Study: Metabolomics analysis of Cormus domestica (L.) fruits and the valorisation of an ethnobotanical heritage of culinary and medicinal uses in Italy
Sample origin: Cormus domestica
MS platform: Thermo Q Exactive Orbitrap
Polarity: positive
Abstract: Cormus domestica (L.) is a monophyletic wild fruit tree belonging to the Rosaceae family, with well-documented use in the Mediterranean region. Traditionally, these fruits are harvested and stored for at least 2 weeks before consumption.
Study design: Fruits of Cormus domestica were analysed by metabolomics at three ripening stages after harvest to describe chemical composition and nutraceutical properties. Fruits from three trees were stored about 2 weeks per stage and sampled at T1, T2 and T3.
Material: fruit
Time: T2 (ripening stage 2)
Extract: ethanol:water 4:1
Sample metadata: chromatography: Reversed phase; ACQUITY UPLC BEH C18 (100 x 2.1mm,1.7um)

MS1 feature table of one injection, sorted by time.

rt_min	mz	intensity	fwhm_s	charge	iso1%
6.58	346.1795	1.8e6	2	-	-
6.58	256.1430	1.5e6	2	-	-
6.58	405.1822	1.2e6	2	-	-
6.58	317.2265	1.1e6	2	-	-
6.58	70.0731	1.1e6	3	-	-
6.59	401.1873	3.3e6	2	1	22
6.59	147.1377	2.5e6	3	-	-
6.59	249.1008	3.2e6	3	1	11
6.59	256.0548	1.4e6	3	-	-
6.60	317.1131	2.6e6	3	1	23
6.60	452.7763	2.4e6	5	2	48
6.60	143.0337	1.9e6	8	-	-
6.60	450.2708	1.2e6	4	-	-
6.61	423.7605	1.0e7	3	2	47
6.61	429.7558	4.5e6	3	2	55
6.61	811.5692	2.4e6	2	2	103
6.61	90.6192	1.4e6	3	-	-
6.61	426.7712	1.2e6	3	2	43
6.61	360.2887	1.1e6	3	-	-
6.61	838.6561	1.1e6	4	-	-
6.61	441.1728	7.6e6	3	1	20
6.61	424.7615	5.7e6	3	2	52
6.61	90.5059	3.0e6	3	-	-
6.61	427.2577	2.9e6	3	-	-
6.61	90.5077	2.8e6	3	-	-
6.61	99.1991	2.8e6	3	-	-
6.61	419.3295	2.4e6	3	2	41
6.61	88.0635	2.4e6	2	-	-
6.61	830.5508	2.4e6	3	1	50
6.61	88.0652	2.3e6	2	-	-
6.61	90.6174	1.3e6	3	-	-
6.61	882.5643	1.2e6	3	1	49
6.62	153.1272	8.9e6	3	1	13
6.62	428.7566	7.1e6	3	2	66
6.62	436.2173	5.3e6	3	1	27
6.62	809.6220	5.1e6	3	1	49
6.62	423.2572	2.4e6	3	-	-
6.62	201.1483	1.1e6	6	-	-
6.62	449.7679	1.9e6	4	-	-
6.62	439.2692	1.3e6	3	2	67
6.63	430.3216	1.6e6	4	2	49
6.63	114.0912	1.1e6	82	-	-
6.63	575.4324	3.6e6	3	2	64
6.63	79.0752	1.6e6	6	-	-
6.64	837.6529	1.9e6	4	-	-
6.64	383.9572	1.8e6	3	3	51
6.64	209.1144	2.9e6	4	1	12
6.64	141.1272	1.9e6	3	-	-
6.64	143.0336	1.6e6	3	-	-
6.65	353.1451	2.2e6	3	1	28
6.65	381.2483	1.8e6	3	1	19
6.65	209.1534	4.4e6	3	1	15
6.65	299.1100	3.0e6	3	1	14
6.65	403.2298	2.7e6	3	1	17
6.65	231.1353	2.7e6	3	1	16
6.65	191.1428	2.0e6	3	-	-
6.65	169.1224	1.5e6	2	-	-
6.65	137.1323	1.2e6	4	-	-
6.66	301.1620	9.3e6	3	1	14
6.66	509.8852	4.1e6	3	2	60
6.66	237.1846	1.6e6	3	-	-
6.66	520.8761	2.8e6	3	2	63
6.67	355.1724	2.5e6	3	1	20
6.67	295.1878	2.8e6	3	1	16
6.67	269.1357	1.6e6	4	-	-
6.67	197.1143	1.1e6	7	-	-
6.68	207.1351	3.1e6	3	1	12
6.68	211.1298	3.0e6	3	1	11
6.68	253.1406	3.0e6	4	1	13
6.68	167.1428	1.6e6	3	-	-
6.68	185.1533	1.6e6	3	-	-
6.69	173.9847	2.8e6	5	-	-
6.69	445.2404	1.3e6	4	1	23
6.71	293.1721	1.2e6	9	-	-
6.71	143.0336	1.5e6	7	-	-
6.71	367.1724	1.1e6	10	-	-
6.72	85.0283	6.1e6	143	-	-
6.72	293.1357	3.0e6	5	1	15
6.72	115.0388	1.5e6	4	-	-
6.73	373.1466	5.9e6	3	1	16
6.73	231.0499	1.9e6	3	-	-
6.73	339.1412	1.5e6	3	-	-
6.73	117.0908	1.4e6	26	-	-
6.73	325.1619	1.3e6	4	1	20
6.73	403.2299	1.1e6	3	-	-
6.73	368.1912	3.6e6	3	-	-
6.73	323.1463	3.0e6	3	1	17
6.73	203.0486	1.3e6	6	-	-
6.74	301.1620	3.9e6	3	1	14
6.74	279.1565	2.2e6	4	1	16
6.74	331.2088	2.0e6	7	1	15
6.74	381.1880	1.6e6	10	-	-
6.74	140.0680	1.1e6	9	-	-
6.74	350.2170	1.1e6	5	-	-
6.75	327.1411	5.5e6	5	1	15
6.76	642.9655	1.4e6	3	2	84
6.77	311.1463	2.1e6	5	1	14
6.77	631.9747	1.5e6	3	2	75
6.77	653.9565	1.3e6	3	2	84
6.78	283.1878	1.4e6	6	-	-
6.78	337.1618	1.1e6	3	-	-
6.79	207.1352	5.8e6	3	1	11
6.79	173.9847	2.9e6	9	-	-
6.79	167.1428	2.4e6	3	1	14
6.79	185.1534	2.3e6	3	1	14
6.79	193.1193	1.1e6	3	-	-
6.79	115.0388	1.6e6	9	-	-
6.80	129.0520	3.5e6	10	-	-
6.80	239.1614	1.9e6	9	1	14
6.80	257.1356	1.1e6	3	-	-
6.80	277.1409	3.4e6	3	1	15
6.80	566.4272	2.7e6	3	2	63
6.80	577.4182	2.1e6	3	2	74
6.80	369.1879	1.9e6	5	1	21
6.80	162.9914	1.4e6	16	-	-
6.80	401.2143	1.2e6	3	1	24
6.80	377.9538	1.2e6	3	3	64
6.80	392.6083	1.1e6	3	3	78
6.81	367.1360	2.9e6	2	1	20
6.81	453.2091	1.8e6	3	1	23
6.81	195.0988	3.2e6	4	1	11
6.82	295.1515	4.8e6	3	1	15
6.82	155.1064	3.2e6	5	1	11
6.82	158.1538	2.2e6	4	-	-
6.82	137.0959	1.6e6	4	-	-
6.82	255.1588	1.3e6	5	-	-
6.82	320.2582	1.6e6	3	1	25
6.83	334.2591	1.5e6	3	2	44
6.84	481.3033	2.8e6	3	1	36
6.84	509.3191	2.5e6	4	2	58
6.84	475.8717	1.8e6	5	2	55
6.84	483.3121	1.4e6	5	-	-
6.84	74.0599	1.2e6	145	-	-
6.84	484.2998	5.7e6	3	2	56
6.84	480.3027	4.5e6	3	2	59
6.84	486.2980	3.1e6	3	2	41
6.84	922.7056	1.4e6	3	1	61
6.84	103.0705	1.3e6	3	-	-
6.84	332.2582	1.3e6	3	1	28
6.84	113.3346	1.2e6	3	-	-
6.84	479.8009	1.1e6	3	-	-
6.85	485.2989	3.2e6	3	2	59
6.85	486.8632	1.8e6	5	2	67
6.85	506.3106	1.7e6	3	2	65
6.85	79.0752	1.7e6	5	-	-
6.85	481.8043	1.4e6	3	-	-
6.86	143.0336	1.7e6	2	-	-
6.87	950.7367	1.3e6	4	-	-
6.87	315.1778	1.2e6	5	-	-
6.87	327.1412	1.5e6	3	1	17
6.88	503.1182	1.1e6	3	1	31
6.89	453.2092	1.4e6	4	-	-
6.89	162.9914	1.3e6	2	-	-
6.89	323.1463	1.0e6	5	-	-
6.89	221.1145	1.1e6	4	-	-
6.89	135.9817	1.1e6	114	-	-
6.90	193.1197	5.0e6	3	1	12
6.90	203.0486	1.2e6	7	-	-
6.91	153.1272	3.8e6	4	1	11
6.91	249.1458	1.1e6	4	-	-
6.91	263.1616	1.4e6	4	-	-
6.91	223.1690	1.3e6	4	-	-
6.92	622.9694	1.1e6	3	2	69
6.93	415.6485	1.1e6	3	3	78
6.94	157.1221	1.1e6	4	-	-
6.95	225.1094	4.9e6	3	1	11
6.95	203.1039	2.0e6	3	-	-
6.95	239.1613	1.7e6	3	-	-
6.95	181.1221	3.6e6	3	1	12
6.96	277.1408	2.3e6	4	1	16
6.96	385.1829	2.0e6	4	1	19
6.96	313.1619	1.6e6	5	1	15
6.96	183.1015	1.3e6	6	-	-
6.96	241.1769	1.1e6	3	-	-
6.96	281.1722	1.3e6	4	-	-
6.97	143.0336	1.4e6	6	-	-
6.97	325.1620	1.2e6	9	-	-
6.97	140.0680	1.1e6	8	-	-
6.98	369.1881	2.0e6	4	1	18
6.98	357.1881	1.5e6	3	1	18
6.98	311.1463	5.6e6	6	1	16
6.98	309.1671	1.8e6	6	1	17
6.99	297.1672	1.6e6	5	-	-
6.99	334.2221	1.2e6	7	-	-
7.00	453.2091	2.9e6	3	1	23
7.00	355.1724	2.1e6	3	1	16
7.00	171.1377	1.5e6	7	-	-
7.00	265.1772	1.3e6	3	-	-
7.00	279.1565	2.1e6	5	1	17
7.01	427.2300	4.6e6	3	1	22
7.02	173.9847	3.1e6	2	-	-
7.02	225.1846	1.5e6	4	-	-
7.02	169.1224	1.1e6	36	-	-
7.02	215.1640	1.1e6	3	-	-
7.02	543.4053	1.0e6	4	2	62
7.03	261.2059	3.1e6	6	1	16
7.03	237.1457	1.7e6	6	-	-
7.03	243.1953	1.2e6	6	-	-
7.03	1040.7449	5.7e6	3	1	69
7.03	528.8589	2.7e6	3	2	52
7.05	250.2010	9.8e6	3	1	12
7.05	289.0957	2.5e6	3	1	15
7.05	243.0991	2.5e6	3	-	-
7.05	234.1696	1.5e6	2	-	-
7.05	145.1221	1.2e6	3	-	-
7.05	266.1961	1.1e6	3	-	-
7.06	98.9840	1.6e6	7	-	-
7.06	257.1356	1.1e6	3	-	-
7.07	233.0911	1.5e6	6	-	-
7.07	241.1770	2.0e6	3	-	-
7.09	177.0882	1.2e6	4	-	-
7.10	311.1463	2.3e6	3	1	17
7.10	425.2143	1.1e6	47	1	29
7.10	162.9914	1.4e6	18	-	-
7.12	211.1299	1.7e6	3	-	-
7.12	369.1881	2.2e6	6	-	-
7.12	313.1619	1.9e6	4	1	13
7.13	173.9847	3.2e6	7	-	-
7.13	143.0336	1.4e6	23	-	-
7.13	203.0487	1.1e6	6	-	-
7.14	427.2299	5.0e6	4	1	23
7.14	207.1741	1.3e6	5	-	-
7.14	263.1615	1.1e6	7	-	-
7.15	145.0494	1.0e7	78	-	-
7.15	265.1408	1.9e6	4	1	14
7.16	214.0893	3.4e6	5	1	12
7.16	236.0713	2.2e6	3	-	-
7.16	241.1770	1.6e6	3	-	-
7.17	265.1772	3.1e6	4	1	14
7.17	244.2058	4.6e6	3	1	20
7.19	283.1878	2.9e6	3	1	13
7.19	588.4092	1.3e6	4	2	73
7.19	383.2037	4.7e6	4	1	20
7.20	239.1640	2.4e6	4	1	17
7.21	279.1565	5.0e6	3	1	14
7.21	277.1409	2.9e6	4	1	15
7.23	203.1275	3.4e6	3	1	12
7.23	439.2299	2.5e6	8	1	23
7.23	311.1828	1.1e6	3	-	-
7.23	318.2790	1.0e7	3	1	23
7.23	217.1432	5.7e6	3	1	12
7.23	125.0960	1.4e6	7	-	-
7.24	353.1932	1.4e6	3	-	-
7.27	265.1044	3.7e6	3	1	14
7.27	271.1902	1.2e6	8	-	-
7.27	469.2040	1.1e6	4	-	-
7.29	334.2738	3.4e6	3	1	23
7.29	173.9847	3.4e6	11	-	-
7.29	307.1514	2.0e6	3	1	16
7.29	209.1506	1.7e6	3	-	-
7.29	261.1459	2.0e6	3	1	15
7.29	115.0388	1.4e6	12	-	-
7.30	162.9914	1.4e6	8	-	-
7.31	241.1407	3.4e6	4	1	12
7.31	144.1381	2.6e6	4	1	10
7.31	209.1144	2.6e6	5	1	12
7.31	187.1327	1.8e6	4	-	-
7.33	239.1615	6.1e6	3	1	12
7.33	199.1691	1.6e6	9	1	13
7.33	277.1409	1.3e6	4	-	-
7.34	320.2946	9.3e6	5	1	21
7.34	293.1721	4.4e6	8	1	16
7.35	265.1045	2.4e6	3	1	16
7.35	223.1300	1.6e6	23	-	-
7.37	644.9514	2.1e6	3	2	75
7.37	443.2249	1.2e6	8	1	28
7.37	337.1983	1.1e6	4	-	-
7.38	318.2790	1.0e7	3	1	24
7.38	195.0779	2.5e6	3	1	16
7.38	239.1250	1.6e6	4	-	-
7.39	381.1881	1.6e6	4	1	18
7.40	283.1878	1.4e6	4	-	-
7.41	265.1772	4.1e6	3	1	16
7.43	203.1275	1.1e6	4	-	-
7.44	162.9915	1.4e6	10	-	-
7.44	389.2506	1.4e6	7	1	20
7.44	236.2218	1.3e6	3	-	-
7.45	191.1640	5.6e6	3	1	9
7.45	353.1932	2.0e6	4	1	20
7.45	179.1037	1.7e6	3	-	-
7.45	192.1381	1.5e6	3	-	-
7.46	157.1222	1.1e6	4	-	-
7.46	261.1096	1.2e6	4	-	-
7.47	251.1251	2.5e6	4	1	12
7.47	139.1116	1.8e6	6	-	-
7.47	241.1770	1.2e6	4	-	-
7.48	203.0487	1.2e6	4	-	-
7.48	295.1515	1.7e6	4	1	17
7.48	293.1358	1.4e6	3	-	-
7.49	429.2457	2.4e6	4	1	23
7.49	701.4934	2.8e6	3	2	88
7.49	690.5025	1.1e6	4	2	92
7.50	281.1359	1.7e6	4	1	14
7.50	255.1565	1.5e6	5	-	-
7.50	679.5116	1.2e6	4	2	70
7.51	365.1932	1.1e6	7	-	-
7.51	275.1616	1.1e6	4	-	-
7.52	320.2947	7.2e6	3	1	23
7.52	221.1508	1.2e6	4	-	-
7.53	237.1457	2.4e6	3	1	13
7.53	162.9915	1.5e6	6	-	-
7.55	369.1881	5.6e6	7	1	18
7.55	265.1772	3.6e6	5	1	15
7.55	149.0231	6.8e6	1	-	-
7.55	241.1407	2.2e6	4	1	11
7.56	385.2194	3.6e6	4	1	20
7.56	199.1301	1.6e6	5	-	-
7.56	263.1616	2.2e6	4	1	15
7.56	203.0487	1.4e6	16	-	-
7.56	183.1742	1.2e6	4	-	-
7.57	163.0388	2.8e6	3	-	-
7.57	143.0336	1.4e6	98	-	-
7.57	223.0963	8.0e6	3	1	13
7.57	181.0494	2.4e6	3	1	13
7.59	265.1409	1.3e6	3	-	-
7.60	281.1722	3.8e6	8	1	16
7.60	429.2457	2.0e6	3	1	24
7.60	747.0443	1.4e6	4	1	32
7.60	736.0534	1.2e6	4	2	93
7.61	173.1647	1.4e6	3	-	-
7.61	758.0353	3.2e6	4	2	94
7.62	162.9915	1.3e6	5	-	-
7.62	172.1694	1.3e6	3	-	-
7.62	209.1536	1.2e6	4	-	-
7.64	395.1674	1.7e6	3	1	23
7.64	320.2946	8.3e6	3	1	23
7.64	115.0388	1.2e6	29	-	-
7.64	221.1145	1.1e6	3	-	-
7.65	181.1221	1.3e6	4	-	-
7.66	239.1250	1.7e6	4	-	-
7.67	335.1826	1.3e6	7	-	-
7.68	447.2197	2.1e6	3	1	24
7.69	173.9847	3.9e6	23	-	-
7.69	814.5774	2.4e6	4	2	90
7.70	151.1479	3.9e6	3	1	13
7.70	229.1796	3.0e6	3	1	13
7.70	169.1584	1.6e6	3	-	-
7.70	215.1639	1.4e6	4	-	-
7.74	186.2214	1.9e6	3	1	15
7.74	263.1616	1.8e6	3	1	14
7.74	221.1507	1.3e6	3	-	-
7.74	173.9847	3.9e6	4	-	-
7.75	233.1508	1.1e6	3	-	-
7.76	244.2269	1.1e6	3	-	-
7.77	239.1613	4.4e6	3	1	13
7.78	223.1691	2.3e6	3	1	13
7.78	241.1406	1.7e6	4	-	-
7.78	566.4273	1.3e6	4	3	98
7.78	265.1771	1.1e6	5	-	-
7.79	359.2036	1.7e6	3	1	16
7.79	871.1192	1.5e6	4	2	92
7.79	588.4091	1.4e6	4	3	104
7.79	261.1459	1.1e6	6	-	-
7.81	277.1772	5.2e6	4	1	16
7.81	539.2094	1.5e6	3	1	26
7.81	237.1846	1.2e6	5	-	-
7.82	255.1952	3.0e6	4	1	16
7.82	153.9483	1.3e6	201	-	-
7.83	320.2946	1.0e7	3	1	22
7.83	162.9915	1.3e6	8	-	-
7.83	172.2057	1.1e6	4	-	-
7.84	277.1408	2.7e6	3	1	14
7.84	255.1588	2.0e6	3	1	15
7.85	626.1038	1.2e6	4	3	122
7.85	256.0457	1.9e6	3	-	-
7.85	278.0278	1.8e6	3	-	-
7.86	203.0487	1.3e6	2	-	-
7.88	267.1928	2.9e6	3	1	14
7.90	115.0388	1.1e6	2	-	-
7.91	244.1905	3.3e6	3	1	14
7.91	266.1724	3.1e6	3	1	14
7.91	226.1798	2.4e6	3	1	12
7.92	162.9914	1.2e6	2	-	-
7.93	202.2163	1.4e6	3	-	-
7.94	211.1300	3.6e6	3	1	11
7.94	249.1846	1.5e6	3	1	20
7.95	237.1457	2.1e6	6	1	14
7.95	351.1775	2.1e6	9	1	24
7.96	262.0329	2.5e6	3	1	13
7.96	240.0508	1.5e6	3	-	-
7.96	346.3101	6.8e6	6	1	27
7.96	203.0487	1.4e6	4	-	-
7.98	282.2038	5.8e6	4	1	17
7.98	228.1956	5.6e6	3	1	14
7.98	250.1775	4.6e6	4	1	15
7.98	247.1302	1.5e6	4	1	15
7.98	165.1272	1.5e6	3	-	-
7.99	301.0751	3.3e6	3	1	20
7.99	279.0932	6.2e6	3	1	19
7.99	184.9853	1.4e6	159	-	-
8.00	162.9915	1.2e6	8	-	-
8.02	203.0487	1.3e6	2	-	-
8.02	447.2924	1.3e6	6	1	27
8.03	295.1880	1.6e6	4	1	18
8.03	226.1224	2.7e6	3	-	-
8.03	248.1044	2.5e6	3	1	19
8.04	149.9526	3.3e6	244	-	-
8.06	194.1514	3.4e6	3	1	9
8.08	239.1251	5.4e6	4	1	12
8.08	411.2351	1.1e6	8	1	20
